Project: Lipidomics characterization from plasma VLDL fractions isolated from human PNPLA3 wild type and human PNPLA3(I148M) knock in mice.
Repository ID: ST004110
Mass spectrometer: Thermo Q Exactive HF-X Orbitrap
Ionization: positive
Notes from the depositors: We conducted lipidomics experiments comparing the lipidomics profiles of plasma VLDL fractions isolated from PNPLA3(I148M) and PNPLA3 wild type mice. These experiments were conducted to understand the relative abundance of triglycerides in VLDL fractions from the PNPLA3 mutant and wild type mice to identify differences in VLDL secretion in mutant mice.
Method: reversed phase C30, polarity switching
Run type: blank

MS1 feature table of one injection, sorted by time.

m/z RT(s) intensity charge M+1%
341.1118 974 9.0e4 - -
217.1195 975 1.2e5 - -
233.1536 975 9.9e4 - -
327.2016 976 1.0e5 - -
212.1395 977 8.6e4 - -
297.2033 978 1.9e5 - -
252.1448 978 1.8e5 - -
637.6246 978 1.3e5 - -
409.1981 978 1.2e5 - -
487.3607 978 1.1e5 - -
218.1080 978 1.1e5 - -
263.1494 978 1.1e5 - -
381.1495 978 1.1e5 - -
409.2549 978 1.0e5 - -
494.4759 978 9.0e4 - -
321.2642 979 1.2e5 - -
249.1556 979 1.2e5 - -
211.1441 979 1.1e5 - -
760.5792 979 9.3e4 - -
372.2801 980 1.6e5 - -
258.1561 980 1.4e5 - -
305.1572 980 1.2e5 - -
311.1445 980 1.2e5 - -
294.2278 980 1.2e5 - -
341.1571 980 1.1e5 - -
378.3212 980 1.1e5 - -
327.3005 980 9.2e4 - -
271.1764 980 1.3e5 - -
353.2295 980 1.2e5 - -
250.1295 980 1.1e5 - -
249.1462 980 1.0e5 - -
432.2382 981 1.1e5 - -
227.2118 981 1.1e5 - -
281.2335 981 9.4e4 - -
684.2034 981 9.0e4 - -
201.1235 982 9.5e4 - -
679.6352 983 1.2e5 - -
266.2226 983 1.1e5 - -
248.1868 983 1.1e5 - -
341.2297 983 1.0e5 - -
296.1708 983 1.0e5 - -
601.4720 984 1.4e5 - -
293.2086 984 1.4e5 - -
271.1878 984 1.1e5 - -
629.5036 984 9.9e4 - -
253.1774 984 8.5e4 - -
494.4763 985 1.2e5 - -
286.2376 985 9.1e4 - -
535.5024 986 2.2e5 - -
313.1618 986 1.5e5 - -
343.2457 986 1.2e5 - -
270.1559 986 1.1e5 - -
740.5777 986 1.0e5 - -
354.2851 986 9.3e4 - -
240.1081 986 8.3e4 - -
278.1601 987 1.0e5 - -
370.3314 988 8.5e4 - -
378.3210 988 1.4e5 - -
321.2397 988 1.1e5 - -
272.9695 988 1.0e5 - -
430.3641 988 9.6e4 - -
390.2978 988 9.2e4 - -
277.2020 988 8.5e4 - -
593.5116 989 1.4e5 - -
263.1865 989 9.9e4 - -
329.1566 989 8.0e4 - -
337.1603 990 1.1e5 - -
723.5162 991 1.3e5 - -
246.2427 991 9.7e4 - -
340.3321 992 1.2e5 - -
238.1661 992 1.2e5 - -
224.8678 992 8.6e4 - -
256.1905 992 8.4e4 - -
287.1825 992 8.3e4 - -
353.2294 992 8.0e4 - -
507.4751 994 1.4e5 - -
210.0851 994 1.1e5 - -
266.1384 994 1.0e5 - -
245.1361 994 9.3e4 - -
261.2423 994 8.8e4 - -
246.1203 995 1.3e5 - -
414.2697 995 1.2e5 - -
381.1495 995 1.1e5 - -
341.1115 995 1.1e5 - -
302.3052 995 1.0e5 - -
214.0499 995 1.9e5 - -
364.3054 995 1.1e5 - -
758.2225 995 9.6e4 - -
211.1439 996 9.9e4 - -
243.0193 996 9.8e4 - -
265.1328 996 8.4e4 - -
251.2229 997 1.4e5 - -
216.1457 997 1.2e5 - -
407.3348 997 1.0e5 - -
240.1080 997 9.2e4 - -
293.1969 998 1.0e5 - -
610.5198 999 1.6e5 - -
335.2553 999 9.5e4 - -
271.1763 999 8.4e4 - -
542.4268 1000 1.6e5 - -
341.1569 1000 1.3e5 - -
278.2689 1000 1.2e5 - -
295.1513 1000 1.2e5 - -
277.2019 1000 1.1e5 - -
736.6400 1000 9.9e4 - -
224.1586 1000 9.0e4 - -
341.1932 1001 1.9e5 - -
224.1501 1001 1.6e5 - -
437.1932 1001 1.4e5 - -
770.6906 1001 1.2e5 - -
272.9696 1001 1.1e5 - -
204.1239 1001 1.1e5 - -
409.3718 1001 9.9e4 - -
466.3748 1001 8.8e4 - -
744.6731 1002 1.4e5 - -
222.1348 1002 1.4e5 - -
282.1175 1002 1.1e5 - -
341.2298 1003 1.3e5 - -
212.1757 1003 1.0e5 - -
277.0693 1003 1.7e5 - -
1000.9020 1003 1.3e5 - -
329.1568 1003 1.2e5 - -
302.2336 1003 1.1e5 - -
254.1692 1003 1.1e5 - -
267.1437 1003 1.0e5 - -
335.9782 1003 9.9e4 - -
218.1079 1003 9.0e4 - -
341.1116 1005 1.2e5 - -
506.5130 1006 2.1e5 - -
225.2073 1006 9.9e4 - -
407.3346 1006 9.5e4 - -
201.1234 1006 9.0e4 - -
233.1536 1007 1.5e5 - -
409.2549 1007 1.4e5 - -
266.1474 1007 1.2e5 - -
286.2375 1007 1.1e5 - -
265.1772 1007 9.9e4 - -
564.5363 1007 9.8e4 - -
987.8934 1007 9.6e4 - -
220.9345 1008 1.5e5 - -
356.9092 1008 1.5e5 - -
239.0801 1008 1.3e5 - -
361.2331 1008 9.3e4 - -
204.1343 1008 8.2e4 - -
476.3071 1009 1.1e5 - -
225.1959 1009 9.3e4 - -
251.1253 1010 1.5e5 - -
278.1600 1010 1.1e5 - -
223.0699 1010 1.1e5 - -
409.3717 1010 1.0e5 - -
740.5793 1010 1.0e5 - -
279.1441 1010 9.8e4 - -
645.4980 1010 9.1e4 - -
228.1168 1011 1.3e5 - -
309.1674 1011 1.2e5 - -
272.1855 1011 1.1e5 - -
235.1183 1011 1.1e5 - -
276.1567 1011 9.1e4 - -
230.1751 1011 7.7e4 - -
261.2422 1012 9.2e4 - -
267.1929 1013 1.3e5 - -
235.1914 1013 1.2e5 - -
321.2642 1013 1.1e5 - -
256.0869 1013 1.0e5 - -
360.3236 1013 1.0e5 - -
264.1810 1013 9.6e4 - -
364.3054 1014 1.2e5 - -
238.1661 1014 1.0e5 - -
987.8935 1014 8.9e4 - -
295.2242 1015 1.4e5 - -
790.5896 1015 1.4e5 - -
665.5992 1015 1.1e5 - -
747.5237 1015 1.0e5 - -
430.3644 1015 9.7e4 - -
307.1880 1015 9.1e4 - -
429.3188 1016 1.4e5 - -
265.1324 1016 1.3e5 - -
321.2035 1016 1.2e5 - -
207.1492 1016 1.2e5 - -
689.6436 1016 1.1e5 - -
338.2173 1017 1.3e5 - -
791.6932 1017 1.2e5 - -
381.1494 1017 1.0e5 - -
814.7152 1017 9.5e4 - -
679.6350 1017 1.1e5 - -
291.2537 1018 1.5e5 - -
271.1763 1018 1.5e5 - -
340.3323 1018 1.3e5 - -
224.8697 1018 1.2e5 - -
726.6114 1018 1.1e5 - -
522.5079 1018 1.1e5 - -
476.3066 1018 9.1e4 - -
240.1531 1019 1.3e5 - -
933.2704 1021 1.7e5 - -
959.2858 1021 1.6e5 1 78
339.2139 1021 1.4e5 - -
263.1493 1021 1.3e5 - -
286.2376 1022 1.0e5 - -
211.1439 1023 1.2e5 - -
564.5362 1023 1.1e5 - -
366.1393 1024 1.4e5 - -
353.2295 1024 1.4e5 - -
647.4596 1024 1.3e5 - -
321.2643 1024 1.2e5 - -
414.2699 1024 1.2e5 - -
261.2423 1025 1.0e5 - -
381.3403 1025 1.3e5 - -
263.1865 1025 1.2e5 - -
343.2456 1026 1.2e5 - -
601.4724 1026 1.2e5 - -
727.6830 1027 1.5e5 - -
210.0985 1027 1.3e5 - -
378.3212 1027 1.3e5 - -
557.4460 1028 1.3e5 - -
770.6902 1028 1.1e5 - -
667.6624 1028 1.0e5 - -
293.1968 1028 8.8e4 - -
754.6952 1029 1.6e5 - -
743.6823 1029 1.2e5 - -
541.4507 1030 1.5e5 - -
637.6250 1030 1.4e5 - -
919.8805 1030 1.3e5 - -
243.0193 1030 1.0e5 - -
723.5140 1031 1.3e5 - -
349.2345 1031 9.9e4 - -
238.1913 1031 8.2e4 - -
209.1648 1032 1.5e5 - -
668.6182 1032 1.3e5 - -
321.2037 1032 1.1e5 - -
364.3055 1032 1.0e5 - -
313.1982 1033 1.7e5 - -
285.1920 1033 1.2e5 - -
238.1661 1033 1.2e5 - -
217.1195 1033 1.1e5 - -
373.1833 1033 1.0e5 - -
302.2338 1034 1.3e5 - -
327.2019 1034 1.3e5 - -
740.5785 1034 1.3e5 - -
496.3849 1034 1.3e5 - -
299.2194 1034 1.1e5 - -
409.1984 1034 1.0e5 - -
241.1547 1034 7.9e4 - -
270.1559 1035 1.4e5 - -
744.6727 1035 1.3e5 - -
218.1080 1035 1.1e5 - -
210.0985 1037 1.1e5 - -
311.1448 1039 1.3e5 - -
476.3072 1039 1.2e5 - -
301.1261 1039 9.9e4 - -
726.4627 1039 9.7e4 - -
282.1176 1039 1.3e5 - -
291.2537 1039 1.3e5 - -
392.2878 1039 1.2e5 - -
339.2141 1039 1.2e5 - -
251.1254 1039 1.2e5 - -
668.6182 1039 1.1e5 - -
360.3237 1039 9.9e4 - -
265.1776 1039 9.0e4 - -
229.1047 1040 1.3e5 - -
307.1880 1040 1.2e5 - -
321.2399 1040 1.1e5 - -
228.1456 1041 1.3e5 - -
295.2127 1042 1.7e5 - -
293.1721 1042 1.6e5 - -
578.5707 1042 1.6e5 - -
261.1962 1042 1.4e5 - -
277.2021 1042 1.2e5 - -
240.1899 1043 1.4e5 - -
541.4509 1043 1.2e5 - -
281.1598 1043 1.1e5 - -
1071.9408 1043 1.0e5 - -
520.3332 1043 8.5e4 - -
341.1569 1044 1.2e5 - -
233.1538 1044 1.2e5 - -
325.2599 1044 1.2e5 - -
207.1493 1044 1.1e5 - -
456.4203 1045 2.0e5 - -
210.0852 1045 1.2e5 - -
337.1606 1046 1.3e5 - -
319.2240 1046 1.2e5 - -
215.1756 1046 1.2e5 - -
366.1395 1046 1.1e5 - -
740.5793 1046 1.0e5 - -
440.3853 1046 9.8e4 - -
337.1981 1046 9.1e4 - -
321.2036 1047 1.1e5 - -
279.1438 1047 9.2e4 - -
732.5473 1048 1.4e5 - -
770.6900 1048 1.3e5 - -
212.1758 1049 1.3e5 - -
341.1117 1049 1.1e5 - -
476.3068 1049 1.1e5 - -
510.4026 1049 1.0e5 - -
264.1811 1050 1.2e5 - -
466.3753 1050 9.0e4 - -
244.1404 1051 1.5e5 - -
349.2347 1051 1.2e5 - -
274.2014 1051 1.2e5 - -
378.3211 1051 1.2e5 - -
203.1503 1052 1.5e5 - -
321.2643 1052 1.4e5 - -
287.1826 1052 9.4e4 - -
285.1921 1052 8.7e4 - -
229.1048 1053 1.4e5 - -
267.1436 1053 1.2e5 - -
229.1913 1053 1.1e5 - -
305.1572 1053 1.0e5 - -
353.2296 1053 9.7e4 - -
409.2550 1053 9.5e4 - -
253.1774 1053 7.9e4 - -
271.1765 1054 1.3e5 - -
240.1081 1054 1.2e5 - -
249.1462 1054 1.1e5 - -
716.5529 1054 1.1e5 - -
364.3055 1054 8.1e4 - -
689.6436 1055 1.2e5 - -
323.2189 1056 1.6e5 - -
452.3583 1056 1.4e5 - -
278.1602 1056 1.1e5 - -
409.3717 1056 1.1e5 - -
211.1440 1056 1.1e5 - -
313.2350 1056 9.9e4 - -
278.2690 1056 9.8e4 - -
247.1550 1056 8.9e4 - -
421.3517 1057 1.7e5 - -
335.2191 1057 1.5e5 - -
619.5968 1057 1.3e5 - -
246.1204 1058 1.3e5 - -
240.1900 1058 1.3e5 - -
740.5792 1059 1.6e5 - -
407.3351 1059 1.1e5 - -
956.8769 1060 1.8e5 - -
216.1457 1060 1.3e5 - -
282.1176 1061 1.4e5 - -
266.1475 1061 1.4e5 - -
220.9346 1061 1.3e5 - -
224.8692 1062 1.1e5 - -
506.5131 1062 1.1e5 - -
329.1570 1062 1.0e5 - -
919.8810 1062 1.7e5 1 80
665.5997 1062 1.6e5 - -
215.1755 1062 1.4e5 - -
748.5212 1063 1.3e5 - -
210.0985 1063 1.2e5 - -
541.4512 1063 1.1e5 - -
216.1595 1063 9.1e4 - -
293.2087 1064 1.6e5 - -
770.6902 1064 1.4e5 - -
321.2398 1064 1.1e5 - -
222.1348 1065 1.4e5 - -
228.1456 1065 1.2e5 - -
360.3238 1065 1.2e5 - -
286.2376 1065 1.1e5 - -
601.4717 1065 1.0e5 - -
987.8463 1066 1.7e5 - -
637.6248 1066 1.5e5 - -
320.2559 1066 1.2e5 - -
238.1914 1066 1.2e5 - -
668.6181 1066 1.1e5 - -
281.1598 1068 1.5e5 - -
321.2644 1068 1.5e5 - -
965.8648 1068 1.2e5 1 94
392.2881 1068 1.0e5 - -
279.1574 1069 1.2e5 - -
522.5079 1069 1.0e5 - -
703.5405 1069 9.5e4 - -
307.1882 1069 9.2e4 - -
503.4938 1069 1.5e5 - -
240.1899 1070 1.3e5 - -
366.1393 1070 1.3e5 - -
302.2337 1070 1.2e5 - -
353.1930 1070 1.1e5 - -
270.1560 1070 9.7e4 - -
534.5442 1071 1.7e5 - -
732.5475 1071 1.4e5 - -
378.3209 1071 1.2e5 - -
413.3238 1071 1.1e5 - -
785.6880 1071 1.0e5 - -
225.1961 1071 9.1e4 - -
716.5521 1071 8.7e4 - -
225.2072 1072 1.1e5 - -
279.1440 1072 1.0e5 - -
309.2278 1073 1.7e5 - -
267.1930 1073 1.5e5 - -
409.2550 1073 1.5e5 - -
207.1493 1073 1.1e5 - -
353.2295 1073 9.6e4 - -
311.1446 1074 1.4e5 - -
301.1260 1074 1.3e5 - -
390.2981 1074 1.1e5 - -
365.1924 1074 1.1e5 - -
235.1915 1075 1.2e5 - -
564.5361 1075 1.2e5 - -
341.2298 1075 9.9e4 - -
278.1600 1076 1.1e5 - -
333.2397 1076 1.7e5 - -
748.5217 1076 1.2e5 - -
261.2424 1076 1.0e5 - -
790.5897 1077 1.4e5 - -
1011.9162 1077 1.4e5 - -
